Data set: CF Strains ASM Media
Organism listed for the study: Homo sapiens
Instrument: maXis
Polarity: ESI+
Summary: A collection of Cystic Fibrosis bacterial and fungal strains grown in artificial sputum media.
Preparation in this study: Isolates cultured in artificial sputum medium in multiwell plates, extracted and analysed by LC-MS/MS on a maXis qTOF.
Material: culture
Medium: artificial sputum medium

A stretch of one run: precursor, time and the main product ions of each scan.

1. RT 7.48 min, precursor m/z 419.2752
{"mz": [89.0595,107.0846,110.0819,119.0831,158.9356,159.1161,169.1334,183.1180,190.1568,203.0687,221.1828,259.1943,265.2167,292.0088,293.1301,294.1289,294.1527,296.2635,308.0702,308.1505,320.1788,327.2243,334.1648,357.2432,360.1648,362.2616,417.2479,419.2765], "int": [0.093,0.171,0.085,0.090,0.080,0.096,0.080,0.068,0.090,0.176,0.091,0.067,0.117,0.070,0.070,0.091,0.073,0.067,0.094,0.080,0.068,0.067,0.088,0.088,0.072,0.101,0.072,1.000]}

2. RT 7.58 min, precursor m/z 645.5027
{"mz": [133.0888,147.0835,149.9712,174.8031,184.0813,189.0538,222.0382,267.1270,267.2213,271.9506,283.1101,303.1636,323.1095,323.2533,329.8006,343.2199,345.2368,345.6578,346.2406,347.2515,348.2545,362.2258,396.1989,413.2461,415.2245,587.3382,642.4432,643.4080], "int": [0.028,0.034,0.039,0.030,0.036,0.029,0.025,0.029,0.029,0.027,0.030,0.028,0.033,0.137,0.028,0.075,1.000,0.029,0.237,0.104,0.045,0.026,0.031,0.029,0.028,0.027,0.030,0.044]}

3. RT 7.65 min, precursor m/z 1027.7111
{"mz": [101.0963,117.0919,118.0918,176.1340,184.0635,242.1481,323.2632,338.2729,344.2217,378.7561,385.9352,408.3188,426.8901,456.5319,501.2385,509.3486,520.5082,560.3168,570.3604,605.3718,657.2042,666.4828,725.5624,941.3685,981.4857,991.0684,1008.5167,1027.7100], "int": [0.117,0.259,0.123,0.144,0.140,0.136,0.123,0.112,0.114,0.123,0.117,0.123,0.112,0.119,0.161,0.123,0.127,0.117,0.121,0.225,0.142,0.191,0.466,0.127,0.123,0.110,0.157,1.000]}

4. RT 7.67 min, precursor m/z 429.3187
{"mz": [93.0695,119.0810,131.0875,133.0407,135.1122,147.1124,151.1420,168.0753,229.1950,233.2242,243.1173,258.2192,280.1211,281.0501,282.0541,309.2683,311.1975,321.1650,327.0748,328.0881,330.3640,339.6783,357.2247,370.1436,411.0507,427.1941,427.2968,429.3176], "int": [0.029,0.033,0.028,0.025,0.024,0.038,0.025,0.044,0.029,0.027,0.031,0.032,0.027,0.026,0.025,0.026,0.029,0.026,0.050,0.031,0.027,0.032,0.053,0.032,0.035,0.028,0.027,1.000]}

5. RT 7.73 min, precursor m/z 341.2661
{"mz": [95.0863,97.1032,119.0854,121.1289,144.0783,147.0787,163.0722,168.0882,169.1000,173.1357,175.0635,185.1277,200.0998,216.1331,249.1393,251.0286,256.2968,258.1075,266.1631,268.2948,271.1186,283.2607,296.2809,310.3251,327.9406,338.1670,339.2242,341.2634], "int": [0.086,0.136,0.099,0.103,0.109,0.078,0.144,0.080,0.111,0.109,0.068,0.117,0.086,0.054,0.078,0.084,0.076,0.070,0.078,0.109,0.072,0.049,0.132,0.107,0.058,0.053,0.086,1.000]}

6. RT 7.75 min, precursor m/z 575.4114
{"mz": [95.0883,172.1405,184.0708,211.1098,252.0943,261.1889,264.1982,270.1801,274.1119,275.2518,277.1051,297.2386,308.1263,320.1364,321.2435,333.1702,365.2000,379.2197,379.2496,380.2161,435.3086,461.2245,504.3186,558.3377,558.4363,573.3511,573.5267,575.4092], "int": [0.126,0.149,0.120,0.102,0.106,0.135,0.100,0.122,0.098,0.114,0.116,0.367,0.100,0.098,0.187,0.098,0.135,0.112,0.133,0.116,0.106,0.098,0.120,0.133,0.104,0.161,0.100,1.000]}

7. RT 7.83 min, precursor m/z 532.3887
{"mz": [108.0844,117.0896,118.0961,123.1214,137.1051,157.1219,160.0982,175.1291,195.1592,196.1240,239.1338,246.0895,267.1915,281.1447,290.2069,291.2096,298.1635,300.1359,337.2079,338.6972,355.7986,362.2428,365.2028,367.2635,443.1755,443.3212,462.3138,532.3901], "int": [0.419,0.495,0.208,0.202,0.245,0.214,0.186,0.251,0.229,0.193,0.263,0.211,0.887,0.291,1.000,0.278,0.345,0.193,0.208,0.202,0.208,0.291,0.223,0.324,0.202,0.193,0.199,0.505]}

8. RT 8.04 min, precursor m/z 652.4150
{"mz": [107.0847,111.0854,117.0464,154.0963,175.0740,184.0720,203.1001,214.1232,259.1698,260.1731,264.2619,275.1430,282.2804,283.1235,291.1096,297.2740,310.2410,311.2712,311.3098,316.0804,379.2205,379.2570,383.2124,426.4837,453.3012,511.3908,512.3960,513.4079], "int": [0.125,0.167,0.135,0.133,0.127,0.467,0.186,0.124,1.000,0.249,0.173,0.125,0.141,0.125,0.120,0.145,0.137,0.133,0.149,0.120,0.137,0.122,0.173,0.129,0.120,0.382,0.167,0.131]}

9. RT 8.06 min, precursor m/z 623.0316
{"mz": [81.0699,109.0270,121.0982,184.0748,207.0969,211.0981,283.2839,285.1539,290.8923,290.9229,292.9233,311.2495,374.0445,377.2285,378.2307,393.9714,413.9897,415.9821,475.9910,477.9929,496.3016,504.3227,540.0048,555.3914,558.0119,567.3116,621.4011,623.0290], "int": [0.195,0.198,0.410,0.171,0.398,0.168,0.186,0.177,0.227,0.319,0.212,0.549,0.180,0.330,0.189,0.283,0.186,0.209,0.268,0.522,0.171,0.186,0.490,0.195,0.212,0.201,0.215,1.000]}

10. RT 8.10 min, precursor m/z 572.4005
{"mz": [108.0873,117.0913,157.0991,157.1230,158.1248,166.1269,175.1323,186.1225,215.1610,216.1506,233.1738,261.1118,273.7039,308.1493,309.1491,310.1465,331.2164,332.2117,349.2632,371.2410,387.2278,389.2546,390.2743,447.2974,448.2944,488.2352,488.3262,505.3354], "int": [0.494,1.000,0.193,0.381,0.230,0.190,0.898,0.506,0.261,0.222,0.412,0.224,0.202,0.202,0.213,0.199,0.295,0.230,0.190,0.264,0.381,0.895,0.304,0.227,0.412,0.298,0.253,0.256]}

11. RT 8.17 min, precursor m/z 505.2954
{"mz": [81.0718,89.0465,96.0912,109.1019,133.0992,141.0451,155.0108,165.0878,167.0718,175.0820,177.0883,181.1213,184.0664,193.1200,208.0308,211.0926,233.1242,258.1937,341.2925,377.2993,379.1704,393.1529,404.2002,421.2128,423.2756,431.0075,448.3058,505.3023], "int": [0.176,0.119,0.105,0.130,0.119,0.134,0.113,0.117,0.150,0.130,0.152,0.194,0.111,0.123,0.128,0.117,0.152,0.128,0.123,0.119,0.119,0.213,0.113,0.121,0.117,0.144,0.111,1.000]}

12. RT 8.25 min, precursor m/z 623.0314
{"mz": [125.9898,147.1220,176.1144,204.9797,215.1260,258.1808,264.2675,276.0867,288.9225,309.9583,315.2082,322.2453,333.9433,393.9702,405.1835,408.2704,415.9758,455.9984,475.9853,477.9888,479.0286,483.3779,540.0049,541.0004,559.4700,617.3297,620.4379,623.0294], "int": [0.169,0.180,0.183,0.180,0.175,0.167,0.220,0.177,0.169,0.175,0.188,0.191,0.237,0.210,0.199,0.180,0.194,0.247,0.360,0.317,0.226,0.204,0.532,0.250,0.180,0.215,0.220,1.000]}

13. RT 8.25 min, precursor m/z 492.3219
{"mz": [93.0734,94.0676,132.0794,139.0384,139.0775,155.9202,156.0394,165.0659,167.0702,185.0815,186.0809,189.0155,214.0602,241.1453,251.0446,252.0563,253.1494,291.1976,307.1097,308.1183,320.2572,363.1684,364.1737,383.1635,419.2397,435.2747,436.2671,459.2754], "int": [0.090,0.102,0.097,0.112,0.229,0.096,0.093,0.093,0.198,1.000,0.117,0.087,0.094,0.099,0.417,0.076,0.076,0.087,0.229,0.078,0.090,0.820,0.151,0.142,0.108,0.096,0.084,0.090]}

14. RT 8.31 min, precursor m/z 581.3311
{"mz": [111.1210,117.0873,153.0881,162.0685,169.0845,171.1015,177.1051,177.1289,179.1027,181.0420,184.0701,187.7905,211.0960,212.1006,232.1265,244.1692,256.2617,258.1043,261.1086,271.1155,272.1080,285.1355,289.2065,293.1736,299.1964,471.2656,503.3458,581.3260], "int": [0.131,0.144,0.116,0.122,0.127,0.125,0.167,0.163,0.141,0.118,0.135,0.122,1.000,0.307,0.129,0.114,0.118,0.125,0.124,0.206,0.125,0.125,0.122,0.118,0.131,0.118,0.120,0.435]}

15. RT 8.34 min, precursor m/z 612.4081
{"mz": [74.0156,115.0762,135.0961,157.1066,175.1306,186.1250,206.1398,213.1142,233.1759,255.1555,273.1813,278.2479,300.2220,311.1155,331.2200,334.1579,389.2552,393.2962,447.2860,448.3030,495.2858,578.5171,602.4165,608.4767,609.3751,609.9094,610.3451,612.3990], "int": [0.093,0.111,0.099,0.117,0.154,0.128,0.101,0.093,0.145,0.107,0.128,0.098,0.108,0.101,0.146,0.105,0.125,0.096,0.171,0.094,0.131,0.099,0.101,0.098,0.140,0.094,0.232,1.000]}

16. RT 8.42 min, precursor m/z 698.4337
{"mz": [98.9828,120.9691,184.0713,191.0817,195.0008,227.2670,267.1204,273.1089,317.1768,341.3031,352.0101,353.3615,360.2414,365.2637,368.1956,369.2338,377.1791,402.2757,415.2365,426.1920,426.2495,438.2260,578.3972,638.4132,639.3078,639.4153,641.4105,698.4307], "int": [0.105,0.093,0.304,0.097,0.098,0.098,0.095,0.093,0.090,0.118,0.092,0.092,0.092,0.097,0.093,0.109,0.093,0.098,0.092,0.093,0.105,0.092,0.171,0.122,0.098,0.106,0.169,1.000]}

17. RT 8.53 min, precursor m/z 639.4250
{"mz": [81.0717,83.0489,163.1103,191.0351,206.8110,215.9782,219.1735,220.1755,250.0626,252.7985,305.1674,324.1895,346.2014,365.1947,392.2403,393.2369,398.2393,408.2424,421.2603,447.2986,495.4032,497.4114,527.2960,528.3013,583.3596,584.3592,637.4095,639.4209], "int": [0.035,0.035,0.070,0.042,0.039,0.034,1.000,0.177,0.035,0.042,0.042,0.035,0.037,0.040,0.040,0.034,0.034,0.033,0.034,0.046,0.041,0.046,0.064,0.054,0.176,0.079,0.077,0.250]}

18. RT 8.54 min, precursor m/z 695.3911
{"mz": [129.0652,140.0717,155.1047,177.1077,183.1074,184.0716,203.0207,243.2847,279.1538,293.1072,307.1918,326.2759,335.2243,337.1660,337.2406,339.1656,367.1818,405.2237,421.2627,511.2571,515.1975,521.2750,634.3919,636.4714,666.7529,693.3750,693.4734,695.3900], "int": [0.107,0.101,0.120,0.101,0.137,0.101,0.090,0.094,0.090,0.101,0.096,0.105,0.097,0.156,0.097,0.093,0.118,0.099,0.118,0.121,0.094,0.096,0.132,0.099,0.099,0.102,0.112,1.000]}

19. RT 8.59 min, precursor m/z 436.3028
{"mz": [89.0559,113.9785,121.0676,134.0583,135.0868,147.1173,157.0368,178.9963,179.0708,189.1058,193.0820,198.0831,205.0424,212.0546,223.0316,224.2088,231.1765,252.1542,260.0400,273.2568,278.1783,282.2078,282.2311,320.2039,324.1777,325.1805,344.1922,436.3040], "int": [0.151,0.144,0.178,0.161,0.113,0.139,0.113,0.101,0.115,0.125,0.171,0.118,0.103,0.108,0.108,0.103,0.127,0.101,0.132,0.156,0.123,0.111,0.101,0.176,0.860,0.276,0.120,1.000]}

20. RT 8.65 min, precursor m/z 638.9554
{"mz": [99.0776,117.0915,118.0932,137.1057,157.1023,175.1338,177.1104,186.1254,215.1429,233.1756,244.1662,264.2647,291.2148,313.1941,371.2498,393.0896,425.3102,429.2811,447.2901,448.3008,499.3668,505.3462,563.3739,581.2419,582.2433,636.4024,637.3021,637.4179], "int": [0.303,0.360,0.196,0.143,0.369,0.308,0.141,0.360,0.745,0.240,0.305,0.152,0.154,0.200,0.161,0.149,0.139,0.182,0.437,0.178,0.141,0.222,0.343,0.792,0.385,0.565,1.000,0.275]}

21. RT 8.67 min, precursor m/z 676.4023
{"mz": [137.1369,184.0714,241.1377,249.1085,251.1271,260.1615,267.1213,278.1716,288.1621,290.1742,306.1713,307.1664,323.1841,324.1794,325.1789,366.1871,415.2163,504.2443,504.3095,505.2564,556.3619,561.3151,566.2708,581.2408,616.3853,617.3959,674.3883,676.4023], "int": [0.080,0.233,0.079,0.131,0.098,0.327,0.096,0.078,0.084,0.126,0.432,0.116,0.121,0.173,0.136,0.084,0.088,0.189,0.088,0.093,0.085,0.085,0.113,0.102,0.344,0.078,0.100,1.000]}

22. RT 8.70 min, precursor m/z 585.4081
{"mz": [168.1010,188.1447,189.1270,196.0945,200.0965,216.1389,217.1272,234.1488,235.1493,242.1017,244.1369,260.1136,262.1450,263.1465,265.2654,278.1403,280.1547,281.1555,309.1355,336.2191,354.2276,355.2378,397.3693,398.3796,414.2429,421.2546,422.2570,528.3214], "int": [0.107,0.131,0.161,0.115,0.114,0.153,0.143,0.669,0.199,0.302,0.190,0.148,0.435,0.240,0.129,0.224,1.000,0.274,0.195,0.182,0.287,0.122,0.139,0.142,0.128,0.223,0.107,0.230]}

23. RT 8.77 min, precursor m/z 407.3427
{"mz": [82.0699,83.0670,86.0980,93.0676,94.0675,105.0660,123.1217,124.9952,129.0719,130.0652,149.0548,167.0588,168.9732,177.1473,179.1133,182.0861,184.0718,185.0761,195.0841,196.0921,197.1329,213.2059,221.0291,264.2677,265.2671,284.6875,333.8197,407.3427], "int": [0.069,0.061,0.067,0.051,0.061,0.050,0.064,0.081,0.052,0.055,0.057,0.055,0.055,0.063,0.066,0.080,0.107,0.052,0.104,0.061,0.057,0.053,0.050,0.052,0.057,0.055,0.061,1.000]}

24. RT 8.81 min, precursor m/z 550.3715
{"mz": [87.0424,113.0614,119.0854,210.1029,217.1249,223.0731,235.1337,235.1650,237.1546,258.1475,264.2688,276.1585,283.1234,285.0030,286.1552,322.1662,378.2319,379.2011,393.2544,420.2339,433.3378,434.3605,435.2917,438.3219,442.4810,481.4987,548.3569,550.3713], "int": [0.205,0.191,0.173,0.188,0.191,0.273,0.361,0.208,0.226,0.411,0.296,0.542,0.255,0.179,0.226,0.387,0.226,0.185,0.214,0.176,0.188,0.182,0.191,0.214,0.217,0.194,0.287,1.000]}

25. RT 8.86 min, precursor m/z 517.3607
{"mz": [89.0596,117.9601,128.9523,140.0764,151.0834,152.0795,163.1116,195.0666,204.1013,211.0636,213.0766,225.0728,253.1021,275.1771,276.1599,283.2607,298.1280,299.0612,304.1529,304.1801,331.2282,333.1919,405.2321,458.3218,481.2546,515.3677,515.3862,517.3603], "int": [0.096,0.091,0.096,0.121,0.089,0.092,0.108,0.092,0.092,0.107,0.271,0.092,0.150,0.229,0.136,0.140,0.098,0.102,0.120,0.096,0.093,0.136,0.269,0.092,0.108,0.109,0.235,1.000]}

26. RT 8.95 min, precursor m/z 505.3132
{"mz": [124.0871,135.1053,135.1237,136.0658,189.1084,191.1148,205.1682,209.1139,224.1372,229.1378,231.1825,234.1205,237.1117,238.1202,260.1297,263.1199,271.1756,317.1864,320.2109,333.1700,338.9861,393.1907,442.2903,443.2937,444.3980,502.3115,503.3123,505.3134], "int": [0.118,0.115,0.125,0.116,0.108,0.167,0.314,0.315,0.110,0.115,0.211,0.113,0.819,0.256,0.108,0.120,0.265,0.135,0.106,0.206,0.120,0.251,0.260,0.256,0.108,0.142,0.221,1.000]}

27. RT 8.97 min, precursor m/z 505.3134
{"mz": [85.0352,108.0598,135.0752,143.0873,150.0940,155.0180,180.0723,193.1150,204.1716,205.1690,235.1771,237.1095,237.1444,305.1885,311.1903,319.8694,389.3047,391.1912,392.2125,393.1886,442.2855,447.3656,457.7088,463.2456,502.3038,503.3159,503.3336,505.3118], "int": [0.080,0.075,0.067,0.078,0.069,0.077,0.070,0.118,0.076,0.070,0.074,0.701,0.075,0.069,0.068,0.072,0.078,0.072,0.072,0.218,0.102,0.077,0.072,0.077,0.081,0.106,0.088,1.000]}

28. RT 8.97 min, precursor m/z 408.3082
{"mz": [81.0699,83.9262,108.0404,109.1038,129.0697,135.0844,136.0746,148.1074,149.0330,164.1069,164.1426,168.1731,180.0990,182.0799,187.1643,195.0849,195.1202,220.1759,221.1698,223.1235,243.1123,250.1758,252.1824,263.1972,264.2741,285.2714,295.1491,406.3286], "int": [0.412,0.328,0.364,0.517,0.524,0.385,0.475,0.399,0.440,0.419,0.350,0.468,0.643,0.580,0.350,0.419,0.426,0.392,0.357,0.426,0.357,1.000,0.335,0.343,0.608,0.378,0.364,0.357]}

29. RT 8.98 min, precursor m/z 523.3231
{"mz": [66.9354,87.0413,95.0863,135.0798,137.0554,140.0691,163.1136,177.0891,181.1034,190.1207,191.1009,192.1366,219.1006,236.2086,262.1095,264.1245,279.1332,289.1489,297.1538,391.2619,400.2727,411.1987,467.2635,480.4260,520.3475,521.3041,521.3831,523.3221], "int": [0.071,0.061,0.061,0.061,0.062,0.133,0.103,0.056,0.060,0.080,0.085,0.105,0.070,0.064,0.075,0.117,0.125,0.058,0.063,0.120,0.058,0.137,0.161,0.058,0.073,0.199,0.083,1.000]}

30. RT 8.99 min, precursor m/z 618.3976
{"mz": [86.0980,126.1371,166.1043,184.0752,235.1070,251.1575,264.2683,279.1502,293.1742,312.1618,333.1412,351.2533,357.2470,365.1956,391.2823,393.9663,446.2570,455.9905,477.3052,505.2829,506.2685,540.0104,557.3887,558.0187,558.3792,583.4181,616.4073,618.4013], "int": [0.215,0.215,0.221,0.768,0.372,0.212,0.360,0.227,0.235,0.221,0.235,0.212,0.358,0.933,0.259,0.355,0.392,0.294,0.238,0.308,0.291,0.738,0.328,0.349,0.253,0.227,0.282,1.000]}

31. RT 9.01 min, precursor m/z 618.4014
{"mz": [95.0921,184.0744,234.1122,264.2685,269.1456,271.1456,294.1320,295.1414,300.7145,305.1497,333.1402,334.1295,335.1277,357.2464,365.1915,377.1367,391.2874,393.9649,405.2675,417.2708,477.3156,477.9907,505.2906,506.2745,540.0074,557.3916,558.3934,618.4053], "int": [0.099,0.104,0.108,0.126,0.207,0.107,0.094,0.101,0.088,0.113,0.345,0.152,0.097,0.104,0.145,0.093,0.140,0.139,0.097,0.189,0.166,0.176,0.341,0.327,0.416,0.252,0.186,1.000]}

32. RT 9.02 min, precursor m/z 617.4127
{"mz": [182.0814,184.0732,228.0848,234.1136,266.1351,271.1434,284.1454,285.1516,322.1668,333.1429,334.1243,341.2121,391.2864,393.1778,397.2640,417.2744,445.2704,446.2494,477.3157,488.2671,505.2884,506.2831,535.4262,557.3933,558.3956,589.3585,590.4123,617.4138], "int": [0.115,0.158,0.096,0.100,0.115,0.137,0.133,0.116,0.079,0.143,0.174,0.089,0.082,0.122,0.077,0.118,0.179,0.121,0.138,0.124,0.146,0.087,0.119,0.267,0.165,0.081,0.080,1.000]}

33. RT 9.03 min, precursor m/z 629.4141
{"mz": [234.1490,235.1329,239.1292,242.2811,244.1333,262.1452,272.1299,280.1523,283.1183,290.1337,305.1952,308.1474,309.1501,346.1295,421.2600,422.2581,442.2510,458.2593,460.2648,463.3044,464.3129,517.2841,520.2865,569.3898,570.3797,572.3927,627.4286,629.4138], "int": [0.330,0.216,0.222,0.238,0.427,0.546,0.323,0.247,0.218,0.555,0.229,1.000,0.391,0.220,0.634,0.240,0.216,0.220,0.616,0.342,0.294,0.333,0.463,0.200,0.335,0.578,0.209,0.825]}

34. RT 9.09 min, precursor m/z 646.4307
{"mz": [121.0609,176.9780,184.0711,254.1053,263.0327,264.2666,265.1005,283.1165,284.1175,320.2179,322.1595,362.1480,363.1057,436.2556,477.2440,515.3893,533.3052,534.3047,535.2433,535.3041,537.2680,566.3766,586.4062,588.3808,643.4120,644.4087,644.4164,646.4299], "int": [0.088,0.096,0.130,0.096,0.088,0.319,0.100,0.131,0.127,0.085,0.108,0.127,0.113,0.089,0.164,0.164,0.122,0.231,0.116,0.122,0.117,0.097,0.152,0.116,0.100,0.279,0.125,1.000]}

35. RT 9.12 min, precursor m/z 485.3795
{"mz": [50.0677,92.0559,104.1145,123.1234,151.0613,164.9713,181.0793,182.7819,192.1163,196.1043,206.0825,215.1288,253.0101,261.1501,271.1478,281.1333,293.1751,297.1606,309.1703,323.2057,365.2947,389.1477,419.3336,426.3191,447.3364,478.7891,482.2513,485.3809], "int": [0.053,0.049,0.088,0.074,0.051,0.062,0.048,0.048,0.046,0.066,0.059,0.069,0.072,0.050,0.050,0.044,0.047,0.044,0.045,0.061,0.056,0.048,0.054,0.052,0.055,0.047,0.049,1.000]}

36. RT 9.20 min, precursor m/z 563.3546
{"mz": [150.0637,184.0824,191.1312,211.0895,237.0761,237.1322,258.2575,264.2685,264.3014,269.2984,273.1582,286.1417,310.3074,318.1866,331.1991,337.0832,339.1109,448.2654,449.2078,450.2192,451.2300,497.4227,504.3809,538.3824,560.3898,561.3456,561.3931,563.3568], "int": [0.133,0.116,0.111,0.109,0.150,0.114,0.114,0.211,0.114,0.123,0.119,0.123,0.136,0.126,0.118,0.133,0.146,0.184,0.237,0.118,0.337,0.121,0.112,0.116,0.438,0.387,0.366,1.000]}

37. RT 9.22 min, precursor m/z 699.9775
{"mz": [109.0977,157.1074,175.1292,176.1382,184.0737,186.1229,197.1191,215.1474,235.1559,244.1669,259.1752,272.1899,273.1944,302.1987,321.1570,353.1673,397.1848,412.2405,447.1766,447.2931,447.3280,448.2925,454.2458,603.5326,606.5412,665.5779,697.3853,699.9840], "int": [0.078,0.104,0.078,0.080,1.000,0.168,0.094,0.078,0.088,0.143,0.076,0.090,0.084,0.088,0.088,0.110,0.079,0.087,0.083,0.106,0.096,0.090,0.129,0.108,0.078,0.079,0.085,0.211]}

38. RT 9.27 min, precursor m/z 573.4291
{"mz": [109.1087,117.0141,185.0762,205.0834,231.2459,233.0905,249.1297,251.0916,265.2718,279.0851,279.1238,281.1400,281.2167,286.1719,309.1179,316.1933,340.2316,375.2017,383.2413,414.1799,438.2385,444.2828,461.2914,462.2801,463.2391,571.3623,571.3939,573.4317], "int": [0.148,0.114,0.104,0.132,0.111,0.105,0.107,0.244,0.121,0.169,0.111,0.120,0.107,0.148,0.109,0.105,0.112,0.112,0.105,0.104,0.116,0.116,0.155,0.158,0.269,0.125,0.128,1.000]}

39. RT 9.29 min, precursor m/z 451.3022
{"mz": [95.0882,109.0955,125.0588,129.0087,133.0957,165.0837,166.9817,170.0525,171.0520,177.1606,184.0500,193.0430,205.1932,291.1467,301.2076,321.2433,327.0734,337.1609,338.1741,339.1783,347.6897,391.3705,405.3250,406.3262,448.2911,448.3922,449.2835,451.3018], "int": [0.155,0.113,0.139,0.104,0.155,0.148,0.108,0.113,0.113,0.124,0.113,0.111,0.124,0.124,0.117,0.106,0.124,0.429,0.135,0.199,0.117,0.108,0.294,0.199,0.128,0.146,0.201,1.000]}

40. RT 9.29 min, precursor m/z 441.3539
{"mz": [93.0695,95.0882,119.0788,121.1026,122.0582,125.0241,133.0681,137.0578,139.0337,146.1736,155.0774,159.1287,163.1458,167.0345,168.0314,185.0474,211.0923,221.1090,222.8059,241.1067,256.2616,274.1840,326.3058,329.1835,330.2050,388.2739,439.3086,441.3499], "int": [0.049,0.066,0.043,0.042,0.045,0.107,0.043,0.056,0.046,0.041,0.043,0.040,0.058,0.132,0.044,0.044,0.079,0.043,0.050,0.044,0.058,0.061,0.063,0.045,0.064,0.049,0.054,1.000]}

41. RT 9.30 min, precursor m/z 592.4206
{"mz": [97.0639,117.0872,150.0588,154.0888,173.1356,188.1065,189.1302,235.1284,241.1746,264.2658,266.1305,269.1466,281.3134,286.1460,304.1535,311.1638,322.1612,323.1642,350.1569,368.1705,381.2800,411.3791,418.2161,434.2955,463.2849,478.2368,547.3863,590.3625], "int": [0.213,0.202,0.185,0.196,0.185,0.261,0.205,0.196,0.185,0.188,0.233,0.270,0.188,0.230,0.287,0.259,0.420,0.250,0.494,0.261,0.284,0.307,0.270,0.585,0.193,0.469,0.259,1.000]}

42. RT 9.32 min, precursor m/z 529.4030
{"mz": [121.0633,139.0765,147.0377,149.0566,151.0394,163.0773,165.0557,167.0383,167.0712,168.0753,177.0933,183.0648,185.0812,186.0828,195.0703,197.0788,202.1098,211.0607,212.0705,213.0796,214.0632,223.0951,250.1055,251.1955,335.2105,367.1400,420.2559,529.4073], "int": [0.072,0.159,0.049,0.052,0.046,0.050,0.080,0.053,0.121,0.073,0.065,0.052,1.000,0.192,0.050,0.063,0.051,0.174,0.046,0.133,0.064,0.051,0.062,0.046,0.082,0.047,0.046,0.456]}

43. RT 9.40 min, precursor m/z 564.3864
{"mz": [197.0807,212.1288,218.1135,233.1907,240.1267,244.1317,258.1335,259.1352,264.2699,265.2782,280.1101,282.2784,286.2022,322.1952,323.1991,370.2559,371.2608,391.2108,392.2397,451.2219,452.2619,482.3816,483.3867,484.3805,504.3662,505.3666,516.3259,564.3855], "int": [0.181,0.149,0.095,0.105,0.100,0.120,0.321,0.189,0.171,0.125,0.149,0.193,0.101,0.087,0.089,0.586,0.193,0.169,0.574,0.089,0.231,0.406,0.346,0.087,0.687,0.260,0.098,1.000]}

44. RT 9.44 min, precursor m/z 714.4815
{"mz": [115.0716,117.0901,184.0734,233.1740,260.1652,268.1200,271.1576,288.1602,295.1149,316.1538,334.1663,350.1633,352.1752,384.2060,398.2548,408.2346,447.2929,464.3009,482.3195,483.3074,543.3417,575.5018,576.5027,577.5151,654.4533,656.4088,658.4294,714.4767], "int": [0.280,0.759,0.699,0.293,0.282,0.395,0.223,0.241,0.195,0.349,1.000,0.198,0.286,0.230,0.364,0.317,0.371,0.206,0.288,0.197,0.241,0.601,0.321,0.831,0.559,0.234,0.492,0.215]}

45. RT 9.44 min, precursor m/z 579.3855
{"mz": [115.0740,184.0726,195.1284,203.1254,209.1243,249.8172,261.1662,263.1230,264.2690,265.0580,281.1332,285.1471,298.0591,321.1434,365.1313,456.3319,465.2468,466.3140,467.2644,496.3900,497.3693,502.7524,519.3882,522.4052,576.3771,576.4175,577.3723,579.3845], "int": [0.120,0.124,0.149,0.145,0.126,0.130,0.124,0.130,0.114,0.132,0.114,0.130,0.120,0.116,0.112,0.126,0.168,0.137,0.155,0.114,0.114,0.116,0.153,0.124,0.157,0.174,0.327,1.000]}

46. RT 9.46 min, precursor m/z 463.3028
{"mz": [91.0535,107.9462,113.0601,119.0484,131.0874,137.0624,139.0356,141.0565,141.0898,155.0106,157.0474,179.1079,181.1248,184.1281,195.0230,239.0522,312.1589,312.2949,351.1761,351.2198,352.1829,353.1970,355.0899,421.3755,423.3289,461.3053,461.4419,463.2997], "int": [0.108,0.108,0.182,0.089,0.108,0.134,0.120,0.108,0.096,0.099,0.104,0.092,0.103,0.115,0.087,0.146,0.087,0.108,0.377,0.089,0.087,0.101,0.116,0.110,0.086,0.158,0.091,1.000]}

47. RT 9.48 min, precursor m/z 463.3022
{"mz": [103.0584,113.0584,114.0656,123.1124,141.0555,142.0583,157.0486,159.0637,160.0678,161.1032,165.0492,184.8869,201.0851,219.0947,223.0522,226.0997,235.1252,239.0499,292.1617,321.2432,351.1750,352.0585,352.1785,353.1972,354.1952,405.3034,425.2978,463.3031], "int": [0.107,0.157,0.100,0.093,0.750,0.154,0.133,0.100,0.109,0.147,0.098,0.107,0.117,0.090,0.088,0.088,0.095,0.183,0.133,0.100,0.275,0.117,0.204,0.219,0.095,0.192,0.092,1.000]}

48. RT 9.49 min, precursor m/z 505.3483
{"mz": [76.1011,98.9907,110.0963,131.0851,161.1713,165.1629,186.8897,199.1532,215.1784,220.1257,253.1809,263.8394,281.0994,331.3473,335.7328,361.2710,391.2006,393.2235,413.2337,445.3203,457.2666,459.2837,481.3545,499.0066,503.2776,503.3275,503.4614,505.3484], "int": [0.092,0.096,0.101,0.096,0.088,0.082,0.095,0.108,0.077,0.126,0.088,0.082,0.079,0.095,0.091,0.080,0.162,0.240,0.073,0.070,0.073,0.080,0.074,0.073,0.098,0.068,0.070,1.000]}

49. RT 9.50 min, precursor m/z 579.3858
{"mz": [125.0609,137.0950,163.1509,213.1480,221.0781,223.0434,242.0739,256.1150,264.2772,277.0719,278.2180,309.3383,335.1032,353.1184,363.3068,379.0192,447.2398,449.2453,465.2476,467.2622,467.3208,468.2653,518.3801,537.3109,576.3830,577.3699,577.4867,579.3859], "int": [0.067,0.071,0.074,0.083,0.069,0.070,0.071,0.066,0.071,0.067,0.069,0.064,0.065,0.113,0.070,0.066,0.065,0.077,0.280,0.230,0.077,0.105,0.093,0.086,0.095,0.460,0.076,1.000]}

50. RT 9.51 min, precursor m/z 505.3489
{"mz": [95.0786,138.0627,143.0850,205.1933,219.1124,220.0993,236.0865,238.1098,263.1619,282.0986,282.8125,302.3438,307.2092,313.2664,326.3369,338.1924,339.1472,391.2121,392.2086,393.2241,395.2347,461.3695,484.3863,484.4388,502.3844,503.2872,503.3276,505.3461], "int": [0.077,0.065,0.070,0.060,0.069,0.061,0.066,0.061,0.079,0.065,0.073,0.064,0.067,0.070,0.081,0.073,0.069,0.108,0.141,0.379,0.082,0.070,0.077,0.060,0.088,0.114,0.351,1.000]}

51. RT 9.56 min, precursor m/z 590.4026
{"mz": [127.0362,127.1213,177.0891,193.1206,219.1712,265.1772,278.1714,281.1721,287.2861,290.2079,302.2055,310.2198,310.3062,311.2951,322.1616,366.1549,407.3029,413.2826,419.2311,422.2076,433.2632,441.3108,478.2776,479.2787,509.3035,531.3643,569.5154,590.4017], "int": [0.068,0.059,0.224,0.097,0.066,0.081,0.081,0.152,0.059,0.069,0.058,0.078,0.076,0.073,0.064,0.125,0.060,0.068,0.141,0.092,0.057,0.081,0.307,0.091,0.068,0.064,0.062,1.000]}
